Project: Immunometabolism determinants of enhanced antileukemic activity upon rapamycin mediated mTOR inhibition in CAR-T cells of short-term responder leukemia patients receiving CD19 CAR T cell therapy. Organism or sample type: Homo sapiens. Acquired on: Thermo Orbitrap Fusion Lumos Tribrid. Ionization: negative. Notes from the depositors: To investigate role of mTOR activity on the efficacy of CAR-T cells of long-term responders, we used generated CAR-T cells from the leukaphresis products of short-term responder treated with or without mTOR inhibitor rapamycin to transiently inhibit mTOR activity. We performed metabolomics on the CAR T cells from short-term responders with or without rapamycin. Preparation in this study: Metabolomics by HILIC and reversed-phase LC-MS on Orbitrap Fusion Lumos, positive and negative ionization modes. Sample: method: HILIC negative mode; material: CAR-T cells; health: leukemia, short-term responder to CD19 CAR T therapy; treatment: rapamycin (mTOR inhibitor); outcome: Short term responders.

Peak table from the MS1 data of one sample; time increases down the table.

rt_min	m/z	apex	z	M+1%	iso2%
6.95	167.9520	4.5e4	-	-	-
6.96	215.0144	2.2e5	-	-	-
6.97	129.0193	4.5e5	-	-	-
6.98	212.8348	4.9e4	-	-	-
6.99	196.9943	1.6e5	-	-	-
6.99	285.9789	1.6e5	-	-	-
6.99	365.2674	1.5e5	-	-	-
6.99	268.1303	8.7e4	-	-	-
6.99	690.5085	4.3e4	-	-	-
6.99	222.0772	4.1e4	-	-	-
7.00	260.0710	4.4e5	-	-	-
7.00	102.0098	4.3e5	-	-	-
7.00	93.0094	2.0e5	-	-	-
7.00	116.9725	7.7e4	-	-	-
7.00	180.0417	5.0e4	-	-	-
7.00	254.9610	4.7e4	-	-	-
7.01	111.0088	1.3e5	-	-	-
7.01	232.0761	4.3e4	-	-	-
7.01	223.0823	4.2e4	-	-	-
7.02	171.0775	1.5e5	-	-	-
7.02	341.2698	5.3e4	-	-	-
7.02	139.0513	4.9e4	-	-	-
7.03	265.0749	2.1e5	-	-	-
7.03	180.0379	4.2e4	-	-	-
7.04	87.0113	8.5e4	-	-	-
7.04	485.0002	5.3e4	-	-	-
7.04	156.0052	4.7e4	-	-	-
7.05	375.1791	1.0e5	-	-	-
7.05	214.8327	5.1e4	-	-	-
7.05	123.0088	4.5e4	-	-	-
7.05	295.0854	4.4e4	-	-	-
7.06	71.0138	1.3e5	-	-	-
7.06	281.0143	7.5e4	-	-	-
7.06	162.0421	5.2e4	-	-	-
7.06	255.0875	4.6e4	-	-	-
7.08	154.0986	1.2e5	-	-	-
7.08	133.0506	6.5e4	-	-	-
7.08	358.9923	4.7e4	-	-	-
7.08	190.0368	4.6e4	-	-	-
7.10	305.9869	5.4e4	-	-	-
7.10	105.0194	4.3e4	-	-	-
7.11	114.9363	3.0e5	-	-	-
7.11	761.5831	1.9e5	-	-	-
7.11	116.9343	1.4e5	-	-	-
7.11	147.0299	5.8e4	-	-	-
7.12	114.9206	5.1e4	-	-	-
7.12	218.0670	4.1e4	-	-	-
7.12	95.0139	7.0e4	-	-	-
7.13	213.0171	4.0e5	-	-	-
7.13	97.0295	1.0e5	-	-	-
7.14	156.9909	1.2e5	-	-	-
7.15	221.0307	8.4e4	-	-	-
7.17	224.0929	4.0e4	-	-	-
7.18	203.0370	5.0e4	-	-	-
7.19	762.5864	9.4e4	1	46	-
7.20	142.0228	5.9e4	-	-	-
7.21	143.0462	7.0e4	-	-	-
7.21	113.0244	2.5e5	-	-	-
7.21	197.0932	7.2e4	-	-	-
7.23	112.9898	5.9e4	-	-	-
7.25	114.9203	4.2e4	-	-	-
7.26	112.0039	4.8e4	-	-	-
7.27	141.0194	4.4e5	-	-	-
7.27	226.9785	5.2e4	-	-	-
7.27	121.0139	5.1e4	-	-	-
7.27	582.3788	4.2e4	-	-	-
7.29	116.9344	1.2e5	-	-	-
7.29	216.9251	4.7e4	-	-	-
7.30	291.9887	5.4e5	1	9	-
7.30	241.9682	5.1e4	-	-	-
7.30	114.9204	4.6e4	-	-	-
7.30	218.9221	4.5e4	-	-	-
7.31	242.9665	4.1e5	-	-	-
7.31	239.9702	1.3e5	-	-	-
7.31	276.9364	1.3e5	-	-	-
7.31	218.0064	1.3e5	-	-	-
7.32	244.9653	2.9e5	-	-	-
7.32	223.9543	2.6e5	-	-	-
7.32	227.9500	1.0e5	-	-	-
7.32	112.9895	5.9e4	-	-	-
7.32	288.8988	4.1e4	-	-	-
7.33	236.0778	6.7e4	-	-	-
7.34	278.9333	7.9e4	-	-	-
7.34	243.9681	7.5e4	-	-	-
7.35	291.0334	1.3e5	-	-	-
7.35	238.9689	7.0e4	-	-	-
7.35	119.9470	6.8e4	-	-	-
7.35	235.9735	5.8e4	-	-	-
7.35	241.9734	4.2e4	-	-	-
7.36	201.0255	2.6e5	-	-	-
7.36	240.0362	2.4e5	-	-	-
7.36	170.8333	2.0e5	-	-	-
7.36	202.0264	6.7e4	-	-	-
7.36	280.9321	5.3e4	-	-	-
7.36	160.9375	5.2e4	-	-	-
7.37	231.9785	9.7e4	-	-	-
7.37	220.9960	4.2e4	-	-	-
7.38	276.0659	1.5e5	-	-	-
7.38	267.9344	6.1e4	-	-	-
7.39	232.9755	1.1e5	-	-	-
7.39	224.8712	4.5e4	-	-	-
7.39	236.9923	4.3e4	-	-	-
7.40	174.8286	5.2e4	-	-	-
7.40	222.8742	4.7e4	-	-	-
7.41	197.8522	3.1e5	-	-	-
7.41	199.8499	1.6e5	-	-	-
7.42	168.8362	1.6e5	-	-	-
7.42	172.8305	1.1e5	-	-	-
7.43	203.0230	4.2e4	-	-	-
7.44	102.0098	4.2e5	-	-	-
7.44	243.8993	2.7e5	-	-	-
7.44	195.8552	2.5e5	-	-	-
7.44	93.0094	2.2e5	-	-	-
7.44	217.9604	1.9e5	-	-	-
7.44	225.9512	1.4e5	-	-	-
7.44	219.9559	7.8e4	-	-	-
7.44	299.0062	6.3e4	-	-	-
7.45	143.9914	1.1e5	-	-	-
7.46	201.8478	6.7e4	-	-	-
7.46	112.9903	5.6e4	-	-	-
7.46	112.0039	4.8e4	-	-	-
7.46	237.9503	9.0e4	-	-	-
7.47	216.8803	5.6e4	-	-	-
7.48	219.9776	1.5e5	-	-	-
7.48	161.9136	1.3e5	-	-	-
7.48	245.8948	9.6e4	-	-	-
7.48	175.9813	4.7e4	-	-	-
7.49	118.9182	1.7e5	-	-	-
7.49	112.9916	5.6e4	-	-	-
7.50	124.9840	1.0e5	-	-	-
7.51	192.9586	6.7e4	-	-	-
7.53	146.9660	5.0e5	-	-	-
7.54	253.0314	4.1e4	-	-	-
7.55	262.0867	2.0e5	1	11	-
7.55	235.0758	1.1e5	-	-	-
7.55	209.9490	4.0e4	-	-	-
7.57	757.5521	4.5e4	-	-	-
7.62	225.9266	8.2e4	-	-	-
7.62	272.9776	4.2e4	-	-	-
7.62	97.0407	4.1e4	-	-	-
7.64	114.0309	2.3e5	-	-	-
7.64	97.0044	1.9e5	-	-	-
7.65	239.0399	1.2e5	-	-	-
7.65	220.0323	8.3e4	-	-	-
7.65	242.0144	7.8e4	-	-	-
7.65	315.0262	5.3e4	-	-	-
7.66	112.0041	4.5e4	-	-	-
7.68	498.2901	5.1e4	-	-	-
7.69	288.1023	4.8e5	1	12	4
7.69	114.9205	4.1e4	-	-	-
7.74	96.9601	6.1e4	-	-	-
7.77	114.9205	4.7e4	-	-	-
7.78	272.8832	4.8e4	-	-	-
7.78	313.9311	4.4e4	-	-	-
7.87	93.0095	1.5e5	-	-	-
7.92	116.9343	7.6e4	-	-	-
7.95	528.2740	6.5e4	-	-	-
7.99	763.5983	1.6e5	1	43	-
7.99	83.0251	9.7e4	-	-	-
7.99	207.0856	1.6e5	-	-	-
8.02	214.0217	6.8e4	-	-	-
8.07	764.5568	1.5e5	1	44	-
8.07	687.5453	1.3e5	1	38	-
8.07	737.5382	8.0e4	1	49	40
8.07	759.5670	5.7e4	1	45	-
8.08	292.0609	7.1e4	-	-	-
8.08	747.5668	4.7e4	1	48	-
8.09	116.9344	7.3e4	-	-	-
8.09	733.5515	7.3e4	1	41	-
8.09	425.1238	5.1e4	-	-	-
8.12	243.8993	7.7e4	-	-	-
8.13	497.1677	8.6e4	-	-	-
8.15	197.8522	1.1e5	-	-	-
8.15	195.8552	9.7e4	-	-	-
8.15	199.8500	5.9e4	-	-	-
8.15	336.8987	4.5e4	-	-	-
8.16	124.9842	6.5e4	-	-	-
8.16	119.9470	6.4e4	-	-	-
8.17	116.9342	7.3e4	-	-	-
8.17	225.9267	4.4e4	-	-	-
8.19	116.9342	6.3e4	-	-	-
8.20	184.9872	6.1e4	-	-	-
8.21	158.0823	4.3e4	-	-	-
8.23	116.9343	6.8e4	-	-	-
8.25	209.9690	7.9e4	-	-	-
8.26	79.9574	2.2e5	-	-	-
8.26	224.9167	6.0e4	-	-	-
8.26	106.9809	4.0e4	-	-	-
8.27	582.3783	1.6e5	1	32	-
8.27	298.9566	4.3e4	-	-	-
8.28	508.3409	4.7e4	-	-	-
8.29	248.0801	6.6e4	-	-	-
8.29	124.9966	4.6e4	-	-	-
8.30	192.0666	5.4e4	-	-	-
8.30	580.3627	4.4e4	-	-	-
8.32	116.9343	6.4e4	-	-	-
8.32	114.9205	4.2e4	-	-	-
8.33	554.3468	1.5e5	1	28	-
8.34	96.9763	1.3e5	-	-	-
8.34	480.3099	4.8e4	-	-	-
